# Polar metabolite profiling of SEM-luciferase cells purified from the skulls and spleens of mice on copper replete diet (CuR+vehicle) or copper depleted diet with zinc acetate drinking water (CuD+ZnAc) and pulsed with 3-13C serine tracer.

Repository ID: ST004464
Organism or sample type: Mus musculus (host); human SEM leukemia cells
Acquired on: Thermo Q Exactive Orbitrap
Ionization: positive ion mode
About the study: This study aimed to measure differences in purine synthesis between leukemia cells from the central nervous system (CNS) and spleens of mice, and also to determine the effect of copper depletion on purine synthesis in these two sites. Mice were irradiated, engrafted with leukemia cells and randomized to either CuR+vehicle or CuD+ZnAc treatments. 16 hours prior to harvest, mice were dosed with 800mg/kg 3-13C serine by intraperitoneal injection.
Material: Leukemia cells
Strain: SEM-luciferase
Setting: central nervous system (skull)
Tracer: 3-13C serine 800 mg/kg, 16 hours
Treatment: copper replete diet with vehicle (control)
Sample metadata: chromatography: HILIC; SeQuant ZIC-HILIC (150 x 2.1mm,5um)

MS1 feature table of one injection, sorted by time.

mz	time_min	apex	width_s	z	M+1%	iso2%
222.036	13.57	2.6e5	13	-	-	-
621.535	13.57	2.1e5	26	-	-	-
986.175	13.57	1.5e5	7	-	-	-
174.039	13.57	1.4e5	10	-	-	-
708.453	13.57	1.2e5	90	-	-	-
828.725	13.57	1.2e5	10	-	-	-
660.138	13.59	8.0e5	12	1	28	-
240.046	13.59	5.4e5	14	-	-	-
176.033	13.59	3.7e5	13	-	-	-
339.087	13.59	3.2e5	12	-	-	-
268.037	13.59	2.4e5	12	-	-	-
152.033	13.59	2.2e5	9	-	-	-
156.028	13.59	1.9e5	13	-	-	-
129.018	13.59	1.7e5	12	-	-	-
119.085	13.59	1.7e5	8	-	-	-
419.059	13.59	1.4e5	61	-	-	-
87.007	13.59	1.2e5	5	-	-	-
111.007	13.59	1.1e5	9	-	-	-
687.076	13.61	4.5e5	14	-	-	-
166.049	13.61	2.8e5	13	-	-	-
857.141	13.61	2.5e5	22	-	-	-
555.113	13.61	2.5e5	8	-	-	-
160.075	13.61	1.4e5	59	-	-	-
184.060	13.61	1.2e5	14	-	-	-
643.112	13.61	1.2e5	7	-	-	-
147.104	13.62	2.6e5	14	-	-	-
659.791	13.62	2.6e5	15	-	-	-
706.048	13.62	1.8e5	17	-	-	-
299.075	13.62	1.7e5	13	-	-	-
617.914	13.62	1.2e5	6	-	-	-
714.860	13.64	7.6e5	49	-	-	-
857.741	13.64	3.4e5	5	-	-	-
259.056	13.64	2.0e5	15	-	-	-
370.149	13.64	1.1e5	26	-	-	-
147.106	13.66	3.8e5	7	-	-	-
712.187	13.66	2.6e5	14	-	-	-
476.167	13.66	1.6e5	9	-	-	-
588.097	13.66	1.2e5	20	-	-	-
473.235	13.66	1.2e5	92	-	-	-
204.132	13.66	1.2e5	21	-	-	-
135.080	13.66	1.1e5	122	-	-	-
130.090	13.66	1.1e5	19	-	-	-
710.330	13.68	3.9e5	15	-	-	-
617.789	13.68	1.7e5	14	-	-	-
618.165	13.68	1.4e5	20	-	-	-
396.177	13.68	1.1e5	200	-	-	-
191.102	13.70	5.1e5	20	-	-	-
715.026	13.70	4.1e5	14	-	-	-
715.193	13.70	2.7e5	36	-	-	-
659.945	13.70	2.2e5	9	-	-	-
449.311	13.70	1.6e5	179	-	-	-
659.868	13.70	1.6e5	20	-	-	-
85.084	13.70	1.4e5	21	-	-	-
180.086	13.70	1.4e5	20	-	-	-
118.081	13.70	1.1e5	42	-	-	-
714.526	13.72	1.1e6	38	-	-	-
147.107	13.72	3.7e5	10	-	-	-
857.240	13.72	3.6e5	12	-	-	-
270.140	13.72	3.1e5	31	-	-	-
119.085	13.72	2.1e5	8	-	-	-
388.003	13.72	1.4e5	12	-	-	-
713.192	13.72	1.2e5	15	-	-	-
129.102	13.74	1.2e6	20	1	8	-
779.487	13.74	6.6e5	36	-	-	-
952.608	13.74	4.2e5	8	-	-	-
779.943	13.74	2.8e5	26	-	-	-
154.123	13.74	2.0e5	23	-	-	-
660.022	13.74	1.2e5	21	-	-	-
312.264	13.74	1.1e5	79	-	-	-
780.124	13.76	1.8e5	26	-	-	-
952.941	13.76	1.6e5	14	-	-	-
358.184	13.78	5.7e5	15	1	15	-
779.851	13.78	5.0e5	10	-	-	-
715.111	13.78	4.0e5	15	-	-	-
857.441	13.78	3.8e5	20	-	-	-
399.122	13.78	3.0e5	23	-	-	-
952.385	13.78	2.8e5	14	-	-	-
257.227	13.78	2.7e5	58	-	-	-
213.096	13.78	2.4e5	33	-	-	-
857.641	13.78	2.4e5	29	-	-	-
621.661	13.78	2.0e5	16	-	-	-
952.831	13.78	2.0e5	22	-	-	-
194.084	13.78	1.9e5	31	-	-	-
857.842	13.78	1.7e5	19	-	-	-
174.123	13.78	1.1e5	14	-	-	-
714.609	13.80	1.4e6	38	-	-	-
779.396	13.80	6.0e5	29	-	-	-
714.359	13.80	5.0e5	16	-	-	-
112.075	13.80	2.2e5	27	-	-	-
146.164	13.80	2.2e5	22	-	-	-
828.559	13.80	1.8e5	13	-	-	-
857.541	13.82	3.7e5	22	-	-	-
293.208	13.82	3.4e5	13	-	-	-
659.637	13.82	2.2e5	7	-	-	-
147.064	13.82	1.5e5	16	-	-	-
101.107	13.82	1.2e5	27	-	-	-
857.341	13.84	3.1e5	20	-	-	-
952.496	13.84	3.0e5	15	-	-	-
952.275	13.84	1.6e5	12	-	-	-
359.147	13.84	1.2e5	21	-	-	-
254.102	13.84	1.1e5	170	-	-	-
169.094	13.86	6.9e5	20	-	-	-
191.076	13.86	6.6e5	24	-	-	-
779.305	13.86	4.2e5	7	-	-	-
714.693	13.88	1.2e6	26	-	-	-
714.443	13.88	9.8e5	14	3	126	-
714.943	13.88	7.5e5	22	-	-	-
147.107	13.88	2.8e5	8	-	-	-
118.081	13.88	1.2e5	16	-	-	-
779.669	13.90	6.8e5	31	-	-	-
779.760	13.90	5.6e5	26	-	-	-
952.719	13.90	2.1e5	6	-	-	-
780.034	13.90	1.8e5	38	-	-	-
267.054	13.90	1.1e5	29	-	-	-
779.213	13.92	2.2e5	10	-	-	-
110.071	13.92	1.2e5	41	-	-	-
779.578	13.95	7.3e5	26	-	-	-
659.714	13.99	2.7e5	21	-	-	-
371.003	14.03	1.1e5	15	-	-	-
366.048	14.07	2.7e5	21	-	-	-
659.944	14.09	2.6e5	15	-	-	-
442.338	14.09	1.3e5	84	-	-	-
179.034	14.09	1.1e5	35	-	-	-
120.101	14.13	3.6e5	243	-	-	-
175.107	14.17	3.2e5	9	-	-	-
710.474	14.17	1.3e5	17	-	-	-
993.482	14.17	1.2e5	9	-	-	-
857.842	14.17	1.2e5	12	-	-	-
614.449	14.17	1.1e5	29	-	-	-
175.109	14.19	5.9e5	16	-	-	-
175.102	14.19	1.3e5	26	-	-	-
112.086	14.21	1.2e5	29	-	-	-
157.169	14.23	2.6e5	157	-	-	-
119.085	14.23	1.9e5	19	-	-	-
117.113	14.23	1.3e5	71	-	-	-
617.914	14.23	1.3e5	33	-	-	-
177.122	14.25	4.4e5	27	-	-	-
712.187	14.25	2.8e5	7	-	-	-
157.108	14.25	1.9e5	21	-	-	-
118.081	14.25	1.1e5	96	-	-	-
175.112	14.26	6.6e5	12	-	-	-
175.133	14.26	1.3e5	22	-	-	-
621.284	14.28	2.7e5	10	-	-	-
253.090	14.28	1.2e5	27	-	-	-
158.092	14.30	1.2e6	24	1	8	-
197.100	14.30	1.1e6	23	-	-	-
130.097	14.30	5.8e5	27	-	-	-
70.065	14.30	3.6e5	27	-	-	-
828.392	14.30	2.1e5	38	-	-	-
712.043	14.30	1.9e5	20	-	-	-
127.097	14.30	1.8e5	23	-	-	-
429.014	14.30	1.3e5	17	-	-	-
185.134	14.30	1.1e5	20	-	-	-
118.090	14.30	1.1e5	70	-	-	-
184.129	14.32	2.6e5	24	-	-	-
179.089	14.32	1.2e5	27	-	-	-
175.128	14.34	3.3e5	29	-	-	-
219.079	14.34	2.8e5	26	-	-	-
219.105	14.34	2.5e5	21	-	-	-
175.179	14.34	2.5e5	29	-	-	-
138.105	14.34	1.7e5	27	-	-	-
122.084	14.34	1.1e5	23	-	-	-
428.011	14.36	7.1e5	17	-	-	-
175.104	14.36	1.5e5	24	-	-	-
184.123	14.38	6.9e5	26	-	-	-
175.055	14.38	2.4e5	26	-	-	-
175.131	14.38	2.2e5	28	-	-	-
167.103	14.38	1.4e5	20	-	-	-
175.124	14.42	4.8e5	28	-	-	-
207.107	14.42	1.2e5	27	-	-	-
119.085	14.46	1.5e5	12	-	-	-
714.441	14.50	2.0e5	8	-	-	-
618.040	14.50	1.4e5	19	-	-	-
118.090	14.50	1.1e5	68	-	-	-
521.031	14.61	6.0e5	16	1	21	-
543.012	14.63	1.1e5	15	-	-	-
190.137	14.67	2.6e5	26	-	-	-
451.093	14.71	1.4e5	12	-	-	-
119.085	14.77	1.8e5	20	-	-	-
164.008	14.79	1.1e5	158	-	-	-
618.040	14.99	1.1e5	15	-	-	-
621.661	15.24	1.3e5	15	-	-	-
252.157	15.28	2.0e5	33	-	-	-
456.912	15.36	3.5e5	23	1	20	-
618.165	15.38	1.6e5	13	-	-	-
429.976	15.40	3.7e5	19	-	-	-
434.931	15.40	2.0e5	20	-	-	-
119.085	15.40	2.0e5	11	-	-	-
712.473	15.42	1.2e5	86	-	-	-
554.871	15.42	1.1e5	25	-	-	-
119.085	15.47	2.0e5	11	-	-	-
617.915	15.55	1.1e5	9	-	-	-
714.610	15.59	1.9e5	13	-	-	-
827.891	15.61	2.3e5	23	-	-	-
714.526	15.61	2.0e5	11	-	-	-
432.362	15.61	1.4e5	81	-	-	-
710.617	15.61	1.1e5	13	-	-	-
714.861	15.71	1.1e5	9	-	-	-
119.085	15.89	2.2e5	19	-	-	-
714.444	15.89	1.1e5	35	-	-	-
709.758	15.91	2.8e5	81	-	-	-
710.476	15.96	2.0e5	9	-	-	-
712.330	15.96	1.7e5	19	-	-	-
712.043	15.96	1.3e5	12	-	-	-
119.085	15.98	2.4e5	8	-	-	-
617.915	16.02	1.3e5	56	-	-	-
340.196	16.10	1.2e5	90	-	-	-
708.482	16.10	1.1e5	89	-	-	-
273.246	16.12	5.4e5	87	-	-	-
289.239	16.12	2.9e5	81	-	-	-
284.187	16.12	1.5e5	90	-	-	-
217.188	16.12	1.2e5	85	-	-	-
415.367	16.12	1.1e5	70	-	-	-
830.892	16.14	1.1e5	14	-	-	-
431.359	16.16	4.6e5	89	-	-	-
710.045	16.16	3.5e5	105	-	-	-
296.034	16.16	2.8e5	74	-	-	-
165.017	16.16	1.4e5	100	-	-	-
828.559	16.16	1.3e5	29	-	-	-
383.380	16.18	2.4e5	51	1	25	-
310.099	16.18	1.2e5	89	-	-	-
828.225	16.20	2.2e5	22	-	-	-
621.536	16.20	1.9e5	34	-	-	-
712.186	16.20	1.5e5	88	-	-	-
709.615	16.20	1.4e5	74	1	69	-
828.392	16.22	2.0e5	15	-	-	-
190.107	16.22	1.7e5	116	-	-	-
324.203	16.24	3.6e5	93	-	-	-
709.902	16.26	4.7e5	31	-	-	-
330.250	16.26	1.4e5	92	-	-	-
399.372	16.26	1.1e5	90	-	-	-
828.058	16.28	2.9e5	13	-	-	-
436.316	16.28	1.9e5	93	-	-	-
368.297	16.28	1.1e5	113	-	-	-
119.085	16.30	2.2e5	5	-	-	-
230.170	16.32	1.5e5	100	-	-	-
618.040	16.34	1.3e5	67	-	-	-
118.081	16.34	1.1e5	65	-	-	-
714.527	16.36	1.1e5	14	-	-	-
710.331	16.38	2.3e5	95	-	-	-
339.248	16.38	2.0e5	68	-	-	-
256.221	16.38	1.4e5	121	-	-	-
176.102	16.40	1.7e5	53	-	-	-
119.085	16.41	2.1e5	12	-	-	-
714.610	16.43	1.2e5	8	-	-	-
399.122	16.51	1.1e5	101	-	-	-
828.560	16.53	1.2e5	21	-	-	-
119.085	16.59	2.2e5	31	-	-	-
374.884	17.02	1.7e5	78	-	-	-
